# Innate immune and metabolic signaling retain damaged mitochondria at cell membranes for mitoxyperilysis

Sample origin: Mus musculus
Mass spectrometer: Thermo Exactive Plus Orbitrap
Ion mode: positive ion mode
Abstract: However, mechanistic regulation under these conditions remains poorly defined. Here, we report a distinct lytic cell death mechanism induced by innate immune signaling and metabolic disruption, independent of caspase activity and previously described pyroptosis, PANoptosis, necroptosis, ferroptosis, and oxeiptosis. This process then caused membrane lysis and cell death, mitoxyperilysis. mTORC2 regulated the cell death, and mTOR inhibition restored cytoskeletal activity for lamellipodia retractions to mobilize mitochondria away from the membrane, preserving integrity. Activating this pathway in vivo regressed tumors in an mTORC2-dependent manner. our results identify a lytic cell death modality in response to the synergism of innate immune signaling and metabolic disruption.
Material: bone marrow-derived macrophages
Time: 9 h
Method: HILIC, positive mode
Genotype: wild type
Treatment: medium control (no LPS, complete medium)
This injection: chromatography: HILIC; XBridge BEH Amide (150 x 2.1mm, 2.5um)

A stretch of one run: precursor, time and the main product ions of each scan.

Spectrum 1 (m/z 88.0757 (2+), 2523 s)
56.0498;0.01,
60.0446;0.02,
70.0652;0.29,
71.0491;0.02,
72.9981;0.04,
88.0757;1.00,
91.6219;0.01

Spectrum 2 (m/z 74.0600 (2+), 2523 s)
56.0498;0.09,
57.0338;0.18,
74.0601;1.00

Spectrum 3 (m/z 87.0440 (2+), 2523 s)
52.2329;0.01,
53.0026;0.01,
53.0390;0.01,
59.0494;0.14,
59.0606;0.03,
59.3330;0.01,
65.7124;0.01,
69.0336;0.08,
70.0652;0.30,
75.4504;0.01,
77.2163;0.01,
79.9983;0.01,
83.4643;0.01,
87.0441;1.00,
90.3446;0.01,
92.4718;0.01

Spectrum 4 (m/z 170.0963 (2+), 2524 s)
57.0701;0.02,
59.0606;0.04,
68.0496;0.04,
69.0700;0.02,
70.0652;0.08,
81.0698;0.01,
84.0443;0.01,
92.0495;0.09,
93.0573;0.07,
110.0682;0.01,
111.0917;0.52,
112.0757;0.02,
114.0549;0.02,
128.1434;0.06,
170.0964;1.00

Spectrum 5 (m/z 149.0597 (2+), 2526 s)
65.0387;0.04,
79.0542;0.01,
93.0334;0.02,
93.0700;0.04,
95.0492;0.01,
105.0335;0.65,
107.0855;0.06,
111.0440;0.01,
121.0284;0.25,
121.0396;0.07,
121.0649;0.01,
121.1011;0.03,
149.0598;1.00,
167.0341;0.01

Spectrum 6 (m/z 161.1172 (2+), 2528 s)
52.4097;0.06,
53.3985;0.06,
53.4890;0.06,
57.0701;0.12,
67.4585;0.04,
69.0699;0.05,
76.9444;0.06,
81.0699;0.07,
87.0441;1.00,
91.0543;0.14,
98.0722;0.06,
105.0699;0.44,
108.8297;0.06,
119.0857;0.56,
119.9674;0.07,
128.8262;0.06,
133.0648;0.52,
133.1013;0.36,
140.9592;0.06,
146.4657;0.07,
147.4757;0.06,
178.7937;0.06

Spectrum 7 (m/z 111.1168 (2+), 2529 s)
55.0181;0.05,
55.0546;0.30,
68.0496;0.13,
68.9972;0.32,
69.0700;1.00,
70.0652;0.70,
83.0856;0.06,
93.0699;0.06,
96.0681;0.03

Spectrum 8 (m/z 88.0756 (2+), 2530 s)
56.0498;0.01,
60.0447;0.03,
70.0652;0.33,
71.0492;0.01,
72.9981;0.04,
88.0757;1.00

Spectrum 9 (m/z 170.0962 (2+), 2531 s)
59.0606;0.05,
68.0496;0.08,
70.0652;0.16,
92.0495;0.09,
93.0573;0.09,
111.0917;0.90,
112.0756;0.04,
170.0964;1.00

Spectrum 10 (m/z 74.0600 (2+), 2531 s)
56.0498;0.07,
57.0338;0.12,
74.0600;1.00

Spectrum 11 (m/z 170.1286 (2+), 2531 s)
59.0607;0.05,
68.0496;0.07,
70.0652;0.13,
92.0494;0.08,
93.0573;0.08,
111.0917;1.00,
112.0757;0.04,
170.1288;0.10

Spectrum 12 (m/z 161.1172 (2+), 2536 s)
50.3722;0.06,
51.2325;0.05,
56.5763;0.05,
57.0702;0.09,
59.0492;0.06,
65.3535;0.06,
66.6936;0.06,
68.0129;0.06,
72.0678;0.06,
74.5064;0.06,
77.9317;0.06,
87.0441;1.00,
100.7574;0.05,
105.0698;0.12,
115.0542;0.06,
117.7393;0.06,
119.0857;0.12,
122.9324;0.06,
133.0648;0.29,
133.1013;0.11,
137.5347;0.07,
152.8535;0.07

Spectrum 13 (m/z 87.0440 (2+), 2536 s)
51.6709;0.01,
56.9513;0.01,
59.0494;0.13,
69.0335;0.04,
70.0652;0.32,
70.6823;0.01,
71.4847;0.01,
81.6104;0.02,
87.0441;1.00,
91.6227;0.03,
95.5204;0.01

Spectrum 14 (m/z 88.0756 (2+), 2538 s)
53.0389;0.01,
56.0497;0.01,
60.0446;0.03,
70.0652;0.34,
71.0492;0.02,
72.9980;0.04,
88.0757;1.00,
91.6217;0.01

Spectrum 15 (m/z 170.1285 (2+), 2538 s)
59.0606;0.05,
68.0495;0.08,
70.0652;0.15,
92.0494;0.08,
93.0573;0.07,
111.0916;1.00,
112.0757;0.04,
170.1287;0.09

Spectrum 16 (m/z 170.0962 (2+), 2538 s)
59.0607;0.06,
68.0496;0.08,
70.0652;0.16,
92.0494;0.08,
93.0573;0.07,
111.0917;1.00,
112.0757;0.05,
170.0964;1.00

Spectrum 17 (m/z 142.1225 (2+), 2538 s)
55.0545;0.34,
57.0702;1.00,
59.0495;0.01,
59.0606;0.02,
60.0446;0.17,
70.0650;0.02,
70.8465;0.01,
83.0855;0.14,
84.0808;0.02,
91.6212;0.01,
100.0871;0.02,
100.1121;0.08,
101.0083;0.02,
101.0961;0.03,
114.0915;0.03,
116.9376;0.01,
118.9674;0.02,
119.0190;0.07,
136.0458;0.01,
142.1227;0.20,
160.1040;0.02,
164.3763;0.01

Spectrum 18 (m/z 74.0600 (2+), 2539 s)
56.0498;0.07,
57.0338;0.13,
74.0600;1.00

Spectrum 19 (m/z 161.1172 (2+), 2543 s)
55.2745;0.05,
56.1505;0.05,
57.0701;0.14,
58.0206;0.05,
87.0440;1.00,
105.0699;0.13,
105.6853;0.06,
106.8788;0.07,
119.0857;0.25,
133.0650;0.08,
133.1012;0.10,
145.6637;0.06,
149.6730;0.06,
167.1956;0.06

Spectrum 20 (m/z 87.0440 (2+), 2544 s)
59.0494;0.12,
60.1156;0.01,
67.0490;0.01,
69.0336;0.06,
70.0652;0.33,
81.8918;0.01,
84.8564;0.01,
87.0441;1.00,
99.0595;0.01

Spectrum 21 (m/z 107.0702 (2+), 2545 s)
57.7848;0.03,
63.0443;0.09,
64.9536;0.03,
67.0400;0.04,
69.4675;0.03,
69.6841;0.03,
73.6728;0.04,
88.9026;0.04,
89.0597;1.00,
91.0543;0.06,
94.1695;0.03

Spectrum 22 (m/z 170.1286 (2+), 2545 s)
59.0606;0.06,
68.0496;0.08,
70.0652;0.15,
91.6214;0.01,
92.0495;0.07,
93.0573;0.06,
111.0917;1.00,
112.0757;0.04,
170.1288;0.09

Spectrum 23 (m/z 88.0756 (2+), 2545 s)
56.0497;0.01,
60.0446;0.03,
70.0652;0.32,
71.0493;0.02,
72.9981;0.03,
88.0757;1.00

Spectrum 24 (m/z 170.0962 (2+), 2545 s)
59.0606;0.07,
68.0496;0.08,
70.0652;0.14,
92.0495;0.06,
93.0573;0.06,
111.0917;1.00,
112.0758;0.04,
170.0965;0.80

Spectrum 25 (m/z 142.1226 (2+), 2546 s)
53.0025;0.01,
53.0390;0.02,
53.9857;0.01,
54.3806;0.01,
55.0546;0.52,
57.0702;1.00,
59.0493;0.06,
59.0606;0.04,
60.0446;0.18,
70.0651;0.02,
73.8072;0.01,
75.0740;0.02,
83.0855;0.15,
88.3690;0.01,
97.8701;0.01,
100.1120;0.04,
101.0961;0.10,
114.0914;0.02,
125.1073;0.03,
131.5397;0.02,
135.5585;0.01,
142.1226;0.25

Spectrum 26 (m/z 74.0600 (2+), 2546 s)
56.0498;0.07,
57.0338;0.12,
74.0600;1.00

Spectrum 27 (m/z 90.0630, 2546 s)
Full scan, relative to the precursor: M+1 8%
50.9394;0.12,
72.0808;0.64,
73.9385;0.12,
74.9995;0.15,
90.0631;1.00

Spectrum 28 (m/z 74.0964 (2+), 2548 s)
56.0498;0.02,
57.0338;0.03,
74.0964;1.00

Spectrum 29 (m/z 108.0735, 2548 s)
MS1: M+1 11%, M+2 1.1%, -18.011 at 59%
50.9760;0.10,
62.0124;0.11,
65.9861;0.10,
74.9385;0.12,
81.0361;0.12,
90.0630;1.00,
91.8963;0.12

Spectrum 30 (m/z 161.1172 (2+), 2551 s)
50.5729;0.06,
52.8403;0.06,
57.0701;0.11,
57.9652;0.07,
58.8615;0.05,
59.0494;0.07,
60.3452;0.05,
74.4879;0.06,
76.5200;0.07,
78.7674;0.06,
87.0440;1.00,
88.1681;0.06,
105.0699;0.10,
105.7711;0.08,
108.2133;0.07,
119.0855;0.29,
123.0068;0.07,
133.0647;0.17,
133.1010;0.07,
142.9097;0.07

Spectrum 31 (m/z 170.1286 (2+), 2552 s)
59.0606;0.06,
68.0495;0.07,
70.0652;0.15,
91.6228;0.01,
92.0494;0.07,
93.0572;0.06,
111.0916;1.00,
112.0756;0.04,
170.1287;0.11

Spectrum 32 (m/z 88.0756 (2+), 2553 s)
56.0497;0.01,
60.0446;0.02,
70.0652;0.32,
71.0492;0.02,
72.9981;0.04,
88.0757;1.00

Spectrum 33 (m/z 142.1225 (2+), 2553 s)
55.0546;0.48,
57.0702;1.00,
59.0606;0.06,
60.0446;0.17,
69.0700;0.02,
78.6570;0.01,
81.8289;0.01,
83.0855;0.13,
84.0808;0.02,
88.0187;0.01,
93.6484;0.02,
100.0870;0.03,
100.1120;0.05,
101.0962;0.09,
114.0913;0.05,
116.6171;0.02,
118.9674;0.02,
119.0190;0.03,
124.2756;0.02,
125.1076;0.02,
142.1227;0.30,
150.2416;0.02

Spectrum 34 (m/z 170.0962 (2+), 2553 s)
59.0606;0.07,
68.0495;0.07,
70.0652;0.15,
92.0495;0.06,
93.0573;0.05,
111.0917;1.00,
112.0757;0.04,
170.0964;0.78

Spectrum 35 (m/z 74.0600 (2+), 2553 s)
56.0498;0.07,
57.0338;0.10,
74.0600;1.00

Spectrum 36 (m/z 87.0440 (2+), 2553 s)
50.1456;0.02,
59.0493;0.09,
64.9475;0.02,
69.0335;0.04,
70.0652;0.31,
75.8089;0.02,
87.0441;1.00,
89.4962;0.02,
91.6231;0.02,
95.3016;0.02,
99.1161;0.02,
103.0068;0.02

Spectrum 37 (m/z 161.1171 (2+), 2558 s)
55.0546;0.06,
56.2392;0.06,
57.0701;0.12,
58.7673;0.05,
60.4980;0.05,
69.1424;0.06,
70.3001;0.06,
71.9781;0.06,
72.3809;0.06,
74.0771;0.06,
82.4978;0.06,
86.8141;0.06,
87.0441;1.00,
87.3525;0.06,
92.1228;0.06,
94.0289;0.06,
94.9005;0.06,
105.0699;0.16,
106.7594;0.06,
119.0857;0.28,
133.0648;0.25,
133.8428;0.07

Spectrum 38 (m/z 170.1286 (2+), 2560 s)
59.0606;0.07,
68.0496;0.07,
70.0652;0.15,
92.0495;0.05,
93.0573;0.05,
111.0917;1.00,
112.0757;0.03,
170.1288;0.10

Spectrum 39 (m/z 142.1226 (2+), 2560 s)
55.0546;0.43,
57.0702;1.00,
57.4397;0.01,
59.0494;0.03,
59.0606;0.08,
60.0446;0.17,
69.0699;0.02,
70.6164;0.01,
83.0856;0.11,
85.9089;0.01,
88.7920;0.01,
90.4714;0.02,
100.0869;0.06,
101.0962;0.07,
114.0915;0.03,
116.7962;0.01,
119.0190;0.02,
120.4518;0.01,
127.8752;0.01,
142.1228;0.28,
153.4225;0.01,
157.5524;0.01

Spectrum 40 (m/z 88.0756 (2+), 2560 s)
56.0497;0.01,
60.0447;0.03,
70.0652;0.33,
71.0492;0.02,
72.9981;0.04,
88.0757;1.00

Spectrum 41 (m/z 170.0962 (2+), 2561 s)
59.0606;0.07,
68.0496;0.08,
70.0652;0.15,
92.0494;0.07,
93.0573;0.06,
111.0917;1.00,
112.0757;0.04,
170.0964;0.70

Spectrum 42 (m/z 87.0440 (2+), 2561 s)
53.0025;0.01,
54.5193;0.02,
59.0494;0.18,
60.1185;0.02,
66.7238;0.02,
69.0336;0.05,
70.0652;0.31,
70.9882;0.01,
75.3607;0.02,
79.2495;0.02,
87.0441;1.00,
89.9566;0.02,
98.2791;0.02

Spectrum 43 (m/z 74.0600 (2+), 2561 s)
56.0498;0.04,
57.0338;0.11,
74.0601;1.00

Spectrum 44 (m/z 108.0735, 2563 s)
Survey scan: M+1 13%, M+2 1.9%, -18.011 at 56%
54.0414;0.08,
57.0880;0.09,
90.0631;1.00,
93.0570;0.10

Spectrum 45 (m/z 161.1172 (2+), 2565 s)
53.7529;0.05,
53.9287;0.04,
56.7677;0.04,
57.0701;0.06,
57.4534;0.05,
62.3584;0.05,
63.5308;0.05,
64.4889;0.04,
65.2945;0.05,
69.3710;0.05,
71.2689;0.05,
74.2895;0.06,
87.0441;1.00,
105.0699;0.13,
108.7436;0.06,
133.0648;0.07,
133.1012;0.09,
158.2564;0.06,
163.3915;0.06

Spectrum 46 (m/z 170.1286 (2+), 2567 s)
59.0606;0.07,
68.0495;0.08,
70.0652;0.16,
92.0494;0.06,
93.0573;0.06,
111.0916;1.00,
112.0756;0.04,
170.1287;0.10

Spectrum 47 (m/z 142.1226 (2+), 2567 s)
55.0546;0.41,
57.0702;1.00,
59.0493;0.02,
59.0606;0.03,
60.0447;0.12,
60.3669;0.01,
68.1207;0.01,
69.0701;0.02,
70.0651;0.01,
83.0854;0.09,
90.6162;0.01,
100.0870;0.02,
100.1121;0.02,
101.0931;0.01,
101.0961;0.08,
107.6513;0.01,
114.0914;0.02,
119.0190;0.02,
121.2989;0.01,
142.1227;0.22,
159.3057;0.01,
161.2067;0.01

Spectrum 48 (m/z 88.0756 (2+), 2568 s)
53.0390;0.01,
56.0498;0.01,
60.0446;0.02,
70.0652;0.33,
71.0492;0.02,
72.9980;0.05,
88.0757;1.00

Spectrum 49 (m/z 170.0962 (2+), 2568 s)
59.0606;0.06,
68.0496;0.08,
70.0652;0.14,
92.0495;0.06,
93.0573;0.05,
111.0917;1.00,
112.0757;0.04,
170.0964;0.69

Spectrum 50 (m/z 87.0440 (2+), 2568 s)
53.0026;0.03,
54.2518;0.02,
54.8169;0.02,
59.0494;0.14,
59.2983;0.02,
61.1555;0.02,
64.8860;0.02,
64.9678;0.02,
69.0336;0.08,
70.0652;0.25,
71.0373;0.02,
71.0938;0.02,
72.6045;0.02,
73.0008;0.02,
74.4285;0.02,
74.5209;0.02,
81.4118;0.02,
83.0282;0.02,
87.0441;1.00,
91.6224;0.02

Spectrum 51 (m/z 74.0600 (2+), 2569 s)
56.0498;0.05,
57.0338;0.08,
74.0601;1.00

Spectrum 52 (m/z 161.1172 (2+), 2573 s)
50.2002;0.04,
50.5006;0.04,
52.2843;0.05,
57.0702;0.11,
59.0493;0.05,
67.9889;0.05,
69.4233;0.05,
69.4831;0.05,
70.9646;0.05,
77.3291;0.06,
87.0441;1.00,
89.6566;0.06,
90.7227;0.06,
92.3606;0.06,
105.0700;0.12,
109.4335;0.06,
119.0856;0.12,
151.4386;0.06,
154.6301;0.06,
169.3895;0.06

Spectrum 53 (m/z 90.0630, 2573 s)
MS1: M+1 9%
66.9705;0.16,
72.0807;0.28,
88.0523;0.15,
90.0630;1.00

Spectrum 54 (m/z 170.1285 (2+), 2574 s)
59.0607;0.06,
68.0496;0.07,
70.0652;0.15,
91.6225;0.01,
92.0495;0.06,
93.0573;0.06,
111.0917;1.00,
112.0757;0.04,
170.1288;0.09

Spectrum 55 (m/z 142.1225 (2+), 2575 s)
55.0546;0.46,
57.0702;1.00,
59.0494;0.02,
59.0606;0.05,
60.0447;0.12,
66.3998;0.01,
71.0856;0.01,
83.0856;0.13,
84.0807;0.01,
91.6231;0.01,
96.0891;0.01,
97.0651;0.01,
100.0869;0.02,
100.1120;0.02,
101.0960;0.08,
111.4682;0.01,
114.0914;0.02,
115.2265;0.01,
118.9677;0.01,
137.8060;0.01,
142.1227;0.24,
147.3458;0.01

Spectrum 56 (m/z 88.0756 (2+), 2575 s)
56.0498;0.01,
60.0446;0.02,
68.0496;0.01,
70.0652;0.31,
71.0492;0.01,
72.9981;0.04,
88.0757;1.00

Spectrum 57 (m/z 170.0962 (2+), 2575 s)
59.0606;0.05,
68.0496;0.07,
70.0652;0.14,
92.0495;0.05,
93.0573;0.06,
111.0917;1.00,
112.0757;0.04,
170.0965;0.68

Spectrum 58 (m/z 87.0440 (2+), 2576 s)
50.4307;0.01,
57.6604;0.01,
58.5514;0.01,
59.0494;0.11,
60.7378;0.01,
60.9554;0.01,
69.0336;0.08,
70.0652;0.28,
87.0441;1.00,
90.2958;0.01,
91.6231;0.03,
102.9638;0.02

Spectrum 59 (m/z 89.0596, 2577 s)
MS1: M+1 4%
58.0290;0.13,
71.0686;0.03,
72.0445;0.04,
89.0597;1.00

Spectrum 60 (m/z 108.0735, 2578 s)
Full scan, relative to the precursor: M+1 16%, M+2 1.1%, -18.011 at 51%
74.9507;0.10,
80.9218;0.09,
87.9482;0.09,
90.0632;1.00
